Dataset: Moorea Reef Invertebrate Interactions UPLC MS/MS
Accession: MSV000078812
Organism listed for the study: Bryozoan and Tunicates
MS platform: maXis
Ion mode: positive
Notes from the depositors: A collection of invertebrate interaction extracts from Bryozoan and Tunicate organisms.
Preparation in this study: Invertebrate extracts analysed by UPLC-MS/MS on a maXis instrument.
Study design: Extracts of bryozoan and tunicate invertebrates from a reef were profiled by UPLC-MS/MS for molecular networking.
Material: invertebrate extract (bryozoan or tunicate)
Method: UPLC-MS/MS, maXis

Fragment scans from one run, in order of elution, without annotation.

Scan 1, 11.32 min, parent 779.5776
m/z 181.9973   31 / 226.9507   50 / 242.9171   43 / 260.2392   51 / 263.1231   42 / 362.9338   54 / 369.0880   33 / 385.2667   79 / 387.2903   45 / 600.5662   65 / 647.5551   100 / 648.5673   55 / 717.5303   37 / 723.4816   32.

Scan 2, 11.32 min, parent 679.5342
m/z 90.9748   89 / 158.9632   80 / 275.1364   72 / 291.2668   86 / 336.9359   80 / 353.1876   74 / 430.9060   74 / 495.2613   72 / 540.4696   89 / 542.4897   100 / 558.1058   75 / 558.4842   88 / 620.4745   80 / 664.4695   83.

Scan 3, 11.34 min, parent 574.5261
m/z 133.0977   47 / 165.0867   52 / 221.1220   41 / 226.9522   100 / 231.8522   59 / 301.2158   45 / 317.1552   41 / 319.2272   45 / 378.9116   43 / 404.2431   43 / 405.3356   42 / 423.3344   38 / 476.1202   45 / 517.2465   40.

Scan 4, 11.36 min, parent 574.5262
m/z 226.9499   14 / 270.9792   17 / 278.7180   21 / 291.1564   15 / 345.9553   15 / 419.3178   16 / 438.2038   15 / 469.2712   17 / 473.4339   15 / 475.4181   15 / 502.0709   16 / 505.3384   14 / 537.3284   19 / 574.5194   100.

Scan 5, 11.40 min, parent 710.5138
m/z 226.9528   72 / 284.2943   49 / 429.2692   46 / 439.1412   85 / 538.5048   76 / 556.5131   100 / 557.5143   72 / 557.5665   61 / 587.8459   47 / 607.3807   64 / 608.3939   50 / 647.5588   97 / 667.4659   57 / 707.4910   55.

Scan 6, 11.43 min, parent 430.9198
m/z 90.9776   9 / 104.9557   9 / 132.9877   12 / 158.9638   100 / 160.9652   10 / 205.0833   18 / 226.9533   16 / 245.0796   11 / 311.2833   17 / 350.1624   8 / 353.1766   7 / 371.1545   10 / 428.3256   8 / 429.1740   6.

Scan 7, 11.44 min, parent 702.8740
m/z 121.0654   7 / 135.0022   7 / 158.9658   9 / 226.9505   100 / 227.9513   8 / 294.9377   11 / 301.2057   6 / 362.9252   21 / 363.9188   7 / 430.9130   8 / 435.3893   7 / 550.5342   6 / 699.5472   6 / 699.6100   11.

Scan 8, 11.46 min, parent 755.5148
m/z 151.1031   9 / 158.9603   22 / 164.0085   26 / 215.1444   10 / 226.9500   10 / 270.9724   8 / 364.2665   9 / 367.3190   8 / 376.3609   8 / 467.1921   8 / 572.0203   9 / 598.4807   11 / 619.5277   100 / 620.5254   21.

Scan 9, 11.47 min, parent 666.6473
m/z 226.9478   100 / 227.9600   53 / 228.9540   74 / 281.1304   44 / 283.2632   92 / 311.2882   63 / 312.2998   39 / 362.9212   95 / 386.3506   41 / 397.1209   44 / 518.0705   41 / 598.4828   41 / 663.6091   85 / 664.1061   46.

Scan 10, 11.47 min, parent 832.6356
m/z 93.1071   22 / 226.9549   52 / 235.1407   21 / 237.1488   20 / 261.1042   25 / 280.1841   23 / 293.9525   20 / 362.9227   48 / 369.2640   20 / 420.8828   29 / 430.9124   100 / 498.8995   26 / 647.4511   24 / 832.6342   32.

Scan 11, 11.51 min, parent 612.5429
m/z 183.0975   60 / 226.9496   44 / 237.7631   52 / 239.0960   49 / 239.2313   74 / 283.1097   53 / 311.2934   100 / 313.2975   46 / 363.1192   45 / 515.4597   45 / 556.4142   99 / 576.3748   45 / 576.8715   66 / 579.3200   44.

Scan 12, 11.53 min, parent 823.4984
m/z 98.8806   19 / 158.9647   81 / 160.9668   22 / 226.9530   100 / 227.9583   24 / 430.9099   34 / 448.2373   22 / 495.4445   20 / 523.5232   22 / 616.5294   21 / 620.6550   23 / 673.0460   24 / 820.5944   22 / 821.6396   20.

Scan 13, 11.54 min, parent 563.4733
m/z 105.1211   6 / 158.9643   22 / 164.0284   7 / 178.1015   6 / 210.0382   8 / 226.9504   100 / 231.7318   6 / 305.1371   6 / 311.3071   6 / 326.1811   6 / 351.2030   6 / 560.5583   6 / 561.3251   10 / 563.4697   13.

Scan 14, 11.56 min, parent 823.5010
m/z 158.9631   100 / 164.1405   15 / 165.1153   15 / 184.0707   24 / 226.9507   95 / 307.1764   17 / 408.2452   14 / 412.8394   14 / 531.5358   15 / 541.2970   16 / 622.5145   14 / 820.5970   22 / 821.6207   16 / 821.7347   24.

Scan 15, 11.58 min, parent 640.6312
m/z 122.0920   8 / 158.9808   11 / 171.9340   9 / 218.9218   9 / 229.9609   9 / 283.2599   21 / 311.2907   13 / 312.3326   11 / 313.3233   10 / 356.3545   14 / 365.2931   8 / 371.1784   9 / 484.2939   10 / 640.6255   100.

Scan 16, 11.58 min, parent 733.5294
m/z 158.9642   32 / 226.9535   84 / 339.2934   44 / 350.1674   34 / 362.9284   40 / 397.2606   33 / 430.9254   44 / 430.9568   34 / 466.3381   38 / 578.4827   71 / 619.5286   63 / 620.5287   38 / 676.4679   100 / 733.5249   46.

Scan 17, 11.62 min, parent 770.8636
m/z 158.9628   12 / 226.9496   48 / 227.9615   7 / 228.9648   7 / 256.0060   8 / 287.1816   10 / 362.9249   100 / 363.0636   7 / 397.7071   7 / 430.9095   47 / 620.5236   8 / 634.8936   8 / 717.4468   10 / 736.5272   8.

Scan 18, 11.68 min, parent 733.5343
m/z 111.1196   22 / 158.9625   53 / 226.9493   100 / 275.2781   18 / 362.9171   36 / 392.2835   20 / 430.9088   56 / 451.2936   22 / 451.3358   20 / 578.4913   23 / 597.3342   20 / 665.5075   21 / 673.5800   19 / 676.4597   20.

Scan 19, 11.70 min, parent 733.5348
m/z 226.9499   100 / 284.9079   28 / 289.2991   31 / 294.9368   27 / 307.2959   32 / 339.2835   57 / 340.2885   34 / 362.9324   72 / 519.9370   28 / 578.4902   41 / 579.4858   41 / 665.5220   43 / 676.4651   52 / 676.5468   29.

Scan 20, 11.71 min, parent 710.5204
m/z 127.1515   51 / 226.9486   100 / 268.1769   49 / 362.9200   56 / 368.9657   56 / 503.4080   50 / 507.1456   64 / 556.5026   80 / 583.4263   50 / 634.8803   51 / 647.5463   62 / 663.4883   50 / 708.4761   68 / 710.5110   69.

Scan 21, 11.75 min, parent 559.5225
m/z 158.9654   41 / 207.1278   41 / 216.9014   37 / 216.9219   37 / 226.9482   100 / 256.2834   37 / 291.2309   43 / 312.2897   39 / 331.1925   49 / 434.8905   39 / 485.2913   44 / 491.3522   39 / 513.3416   38 / 557.4827   43.

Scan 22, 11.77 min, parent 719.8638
m/z 86.0681   24 / 150.0249   27 / 158.9592   24 / 189.1643   24 / 200.0790   25 / 226.9527   100 / 245.9499   25 / 255.2123   26 / 346.2336   23 / 402.2556   23 / 417.2767   27 / 430.9241   23 / 447.9060   44 / 666.4835   24.

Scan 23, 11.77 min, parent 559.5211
m/z 140.9599   25 / 164.0157   24 / 187.1454   28 / 216.9577   29 / 226.9563   33 / 227.9657   22 / 235.0991   31 / 325.8365   23 / 403.3254   22 / 503.3296   30 / 553.1196   22 / 557.4080   26 / 557.4880   41 / 559.5185   100.

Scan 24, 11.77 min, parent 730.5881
m/z 155.0110   45 / 167.9748   43 / 179.1010   43 / 226.9510   53 / 339.2874   69 / 362.9379   84 / 467.8602   46 / 478.9167   48 / 591.5517   42 / 674.5849   43 / 687.4376   100 / 693.4360   43 / 727.6094   71 / 728.6904   43.

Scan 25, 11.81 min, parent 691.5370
m/z 172.1188   38 / 216.9222   38 / 226.9504   100 / 241.9634   40 / 325.2785   92 / 352.9007   66 / 421.2502   39 / 421.2935   38 / 433.3042   48 / 502.8952   39 / 626.3746   40 / 689.1631   40 / 689.4954   41 / 689.5581   38.

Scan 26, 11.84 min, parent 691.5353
m/z 158.9571   28 / 160.0884   33 / 192.1491   34 / 226.9514   100 / 265.1050   27 / 268.9760   34 / 301.2025   28 / 325.2805   68 / 326.2776   33 / 352.8971   52 / 354.8985   34 / 415.9605   30 / 629.5703   28 / 688.4359   27.

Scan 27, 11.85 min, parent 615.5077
m/z 99.0467   55 / 135.1179   44 / 216.9338   33 / 226.9517   100 / 243.9385   44 / 305.1262   38 / 312.3297   44 / 315.0694   34 / 431.1173   40 / 567.6813   41 / 582.3906   43 / 613.3452   55 / 613.5430   96 / 613.6190   38.

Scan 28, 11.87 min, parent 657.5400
m/z 158.9632   28 / 200.9491   31 / 216.9195   31 / 226.9547   54 / 289.8752   29 / 317.9052   34 / 356.3766   30 / 500.4843   61 / 519.4913   30 / 588.5319   100 / 588.5764   42 / 589.5385   79 / 591.4978   33 / 655.6567   29.

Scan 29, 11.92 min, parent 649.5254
m/z 189.1367   60 / 205.0381   68 / 213.0900   48 / 242.9208   100 / 243.9572   68 / 265.1051   48 / 366.9138   50 / 398.8753   56 / 443.3110   51 / 507.1602   52 / 631.5484   57 / 647.4066   56 / 647.5281   60 / 647.5787   61.

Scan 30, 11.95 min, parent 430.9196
m/z 90.9753   9 / 136.0490   15 / 146.1016   12 / 158.9640   100 / 177.1020   10 / 191.0260   11 / 203.1031   10 / 226.9506   28 / 228.9574   12 / 291.1566   13 / 308.0098   10 / 311.2890   18 / 363.2353   10 / 373.2963   12.

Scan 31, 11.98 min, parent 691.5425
m/z 216.9229   68 / 218.9228   30 / 219.1510   28 / 226.9503   100 / 294.9332   35 / 295.9510   30 / 325.2770   45 / 364.2588   57 / 434.8833   26 / 434.9165   26 / 536.4986   29 / 539.8387   28 / 687.4709   28 / 688.6317   37.

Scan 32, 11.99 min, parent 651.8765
m/z 121.1004   23 / 124.0577   34 / 200.9572   26 / 213.7872   31 / 226.9496   100 / 243.9361   39 / 257.0738   23 / 271.0217   25 / 311.2959   28 / 362.9288   23 / 379.9038   28 / 509.0292   22 / 649.5171   40 / 649.9590   24.

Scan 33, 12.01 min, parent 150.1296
m/z 92.0882   40 / 96.0546   42 / 106.0975   55 / 106.9854   52 / 107.0991   39 / 119.0958   41 / 120.1171   41 / 121.1110   54 / 132.0998   40 / 134.1066   44 / 134.1298   100 / 135.1402   39 / 139.0990   36.

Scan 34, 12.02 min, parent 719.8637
m/z 227.0128   100 / 309.2747   47 / 326.3590   53 / 330.8339   51 / 363.0247   73 / 447.0107   60 / 448.0152   52 / 467.4347   51 / 567.0189   56 / 619.1069   71 / 650.7122   49 / 686.6356   60 / 717.7054   53 / 717.7645   68.

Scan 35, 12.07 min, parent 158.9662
m/z 130.0675   51 / 132.0690   40 / 145.0715   53 / 146.0876   100 / 157.0971   58.

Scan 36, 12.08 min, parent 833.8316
m/z 158.9628   42 / 226.9497   100 / 362.9241   42 / 363.9503   17 / 430.9134   93 / 431.9169   20 / 438.2269   17 / 498.8911   31 / 499.9452   20 / 566.8807   20 / 634.8692   19 / 804.9512   17 / 830.6346   16 / 831.5515   18.

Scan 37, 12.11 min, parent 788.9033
m/z 160.9703   34 / 165.1532   38 / 184.0738   65 / 294.9321   38 / 315.0090   34 / 362.9267   100 / 377.9910   31 / 411.9175   32 / 478.8761   43 / 514.9741   31 / 719.6127   31 / 720.5701   32 / 785.6548   37 / 786.6239   31.

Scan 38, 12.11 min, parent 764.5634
m/z 95.9477   16 / 148.0020   14 / 158.9628   16 / 168.1444   14 / 226.9492   100 / 276.9276   14 / 409.2495   22 / 433.3167   16 / 701.4927   16 / 709.4739   14 / 722.5449   15 / 723.5129   15 / 730.4738   15 / 761.0739   16.

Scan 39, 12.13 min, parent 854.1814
m/z 123.1158   33 / 220.1828   28 / 226.9518   100 / 294.9384   28 / 346.1624   33 / 362.9162   35 / 378.9019   28 / 430.9083   82 / 443.4026   28 / 482.8714   28 / 534.8368   31 / 550.5623   31 / 583.8811   30 / 851.6311   41.

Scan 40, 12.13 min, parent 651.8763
m/z 158.9641   47 / 188.1039   32 / 226.9512   100 / 228.9812   28 / 242.9241   28 / 243.9437   33 / 297.2697   26 / 314.2577   25 / 329.2445   25 / 379.9154   27 / 397.2241   25 / 583.4702   24 / 585.3743   27 / 648.3526   27.

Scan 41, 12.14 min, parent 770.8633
m/z 158.9615   17 / 226.9507   100 / 226.9815   6 / 227.9547   5 / 294.9384   12 / 362.9249   54 / 362.9663   4 / 379.3142   4 / 430.9110   26 / 431.9141   5 / 566.8887   5.

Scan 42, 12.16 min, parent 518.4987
m/z 107.9702   68 / 123.0075   52 / 135.1176   66 / 158.9627   100 / 175.9494   52 / 215.0304   66 / 226.9503   85 / 230.9263   67 / 249.1470   63 / 390.2617   56 / 432.0957   54 / 502.5044   62 / 515.3076   53 / 515.4882   68.

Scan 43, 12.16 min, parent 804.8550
m/z 126.1442   34 / 158.9656   96 / 184.0692   32 / 226.9488   100 / 354.8902   39 / 362.9209   49 / 421.8909   41 / 430.9135   50 / 536.9448   34 / 600.8519   35 / 634.6044   35 / 665.5286   31 / 776.5253   32 / 802.6017   38.

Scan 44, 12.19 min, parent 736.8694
m/z 158.9596   35 / 226.9500   100 / 362.9258   49 / 363.9216   21 / 430.9146   27 / 461.0823   25 / 462.0181   22 / 504.3108   26 / 566.8868   21 / 603.4960   22 / 668.5384   19 / 702.8665   21 / 733.5127   22 / 733.6819   20.

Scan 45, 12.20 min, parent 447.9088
m/z 107.9683   95 / 158.9655   87 / 174.9460   70 / 178.9877   100 / 226.9514   77 / 259.0262   79 / 305.1679   84 / 337.7366   70 / 373.2847   79 / 374.0536   87 / 389.2926   66 / 391.1983   68 / 399.2476   66 / 446.3731   68.

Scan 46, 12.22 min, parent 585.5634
m/z 123.0408   37 / 158.9612   88 / 223.1292   34 / 226.9493   53 / 243.9415   39 / 263.0880   35 / 282.2790   39 / 283.2644   35 / 311.2947   51 / 333.2845   33 / 473.9014   33 / 518.4807   68 / 583.5433   50 / 585.5621   100.

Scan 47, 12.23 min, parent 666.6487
m/z 158.9648   22 / 174.1314   22 / 201.1660   24 / 226.9520   100 / 243.9384   24 / 261.0723   24 / 312.3254   20 / 340.0762   20 / 362.9203   24 / 430.9221   53 / 506.9359   26 / 530.5265   21 / 580.4332   21 / 663.6147   21.

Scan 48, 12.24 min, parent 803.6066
m/z 97.1067   37 / 158.9630   52 / 226.9517   100 / 258.9561   39 / 310.9178   42 / 338.3149   38 / 362.9281   49 / 430.9066   81 / 498.8993   63 / 529.0182   56 / 639.5461   54 / 640.5515   36 / 641.5478   42 / 702.8635   49.

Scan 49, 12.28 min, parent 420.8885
m/z 90.9796   46 / 146.9830   51 / 158.9619   90 / 193.0935   41 / 211.0800   41 / 216.9266   45 / 233.2177   53 / 242.0816   52 / 263.1594   43 / 280.8944   51 / 353.1658   46 / 406.3746   43 / 418.2549   100 / 419.2809   71.

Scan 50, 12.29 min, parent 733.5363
m/z 178.0246   39 / 224.1798   35 / 226.9527   100 / 248.7527   50 / 307.2952   36 / 340.2873   68 / 362.9271   56 / 430.9120   45 / 432.4864   37 / 498.9008   35 / 566.8890   47 / 578.4938   66 / 597.5219   38 / 676.4630   51.

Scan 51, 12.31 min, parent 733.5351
m/z 158.9630   87 / 177.1628   33 / 207.1136   35 / 226.9497   91 / 269.0151   33 / 339.2894   35 / 339.3260   36 / 340.2853   33 / 362.9279   62 / 430.9121   100 / 463.8795   34 / 578.4838   60 / 665.5734   37 / 676.4688   68.

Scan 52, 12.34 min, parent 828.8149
m/z 158.9653   55 / 212.1789   32 / 216.9246   33 / 226.9509   100 / 362.9202   44 / 367.2828   31 / 411.3241   37 / 420.8889   43 / 421.1888   32 / 422.8763   63 / 624.8459   42 / 695.5405   34 / 825.6995   32 / 826.4748   32.

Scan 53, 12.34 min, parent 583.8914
m/z 106.9517   42 / 139.1141   38 / 175.0483   37 / 177.0513   44 / 197.1240   47 / 226.9467   93 / 242.9245   41 / 243.9406   100 / 311.2887   58 / 325.1750   37 / 485.1770   40 / 581.3145   50 / 581.3655   53 / 582.3702   58.

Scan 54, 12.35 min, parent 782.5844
m/z 115.0707   29 / 122.0916   34 / 158.9628   31 / 185.0799   39 / 226.9540   100 / 242.9202   31 / 307.1197   32 / 362.9242   40 / 367.2600   29 / 406.2972   31 / 446.9609   30 / 666.4348   33 / 725.5308   31 / 779.4604   29.

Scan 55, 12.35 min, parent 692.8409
m/z 216.9177   52 / 218.9153   42 / 226.9517   100 / 253.1977   34 / 270.9887   38 / 311.2921   85 / 366.9033   38 / 410.8563   37 / 411.3358   36 / 422.8803   43 / 613.0506   40 / 621.4312   49 / 623.9078   45 / 645.3926   38.

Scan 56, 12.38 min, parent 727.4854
m/z 158.9638   13 / 226.9548   30 / 245.0793   16 / 279.2756   17 / 362.9122   16 / 391.2524   14 / 491.3648   16 / 571.5203   15 / 591.4964   100 / 592.4991   66 / 593.5030   15 / 594.4892   18 / 685.4352   40 / 686.4360   18.

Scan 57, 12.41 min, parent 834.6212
m/z 63.9202   12 / 226.9509   40 / 240.9679   11 / 263.1316   14 / 294.9396   16 / 349.0021   13 / 362.9265   47 / 430.9150   100 / 431.9384   13 / 498.9012   30 / 498.9521   14 / 540.8831   12 / 566.8890   20 / 831.6090   13.

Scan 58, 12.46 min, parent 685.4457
m/z 120.9640   13 / 164.0046   14 / 311.2911   12 / 311.3410   14 / 343.1745   12 / 542.5173   14 / 564.4668   13 / 613.4787   18 / 682.6199   18 / 683.4090   16 / 683.5586   48 / 683.6188   34 / 683.6864   12 / 685.4370   100.

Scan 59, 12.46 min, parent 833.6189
m/z 155.0401   22 / 158.9651   25 / 226.9491   31 / 261.1039   25 / 263.1487   22 / 265.1724   25 / 294.9368   33 / 362.9219   69 / 362.9562   26 / 430.9102   100 / 434.2482   21 / 551.2477   25 / 831.5866   31 / 831.6389   24.

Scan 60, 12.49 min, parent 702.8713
m/z 181.0915   9 / 226.9494   100 / 294.9384   15 / 362.9272   52 / 363.9240   11 / 364.0419   7 / 430.9147   17 / 431.9175   9 / 473.3071   7 / 481.1672   8 / 498.9458   7 / 548.5374   12 / 700.4782   9 / 700.6187   11.
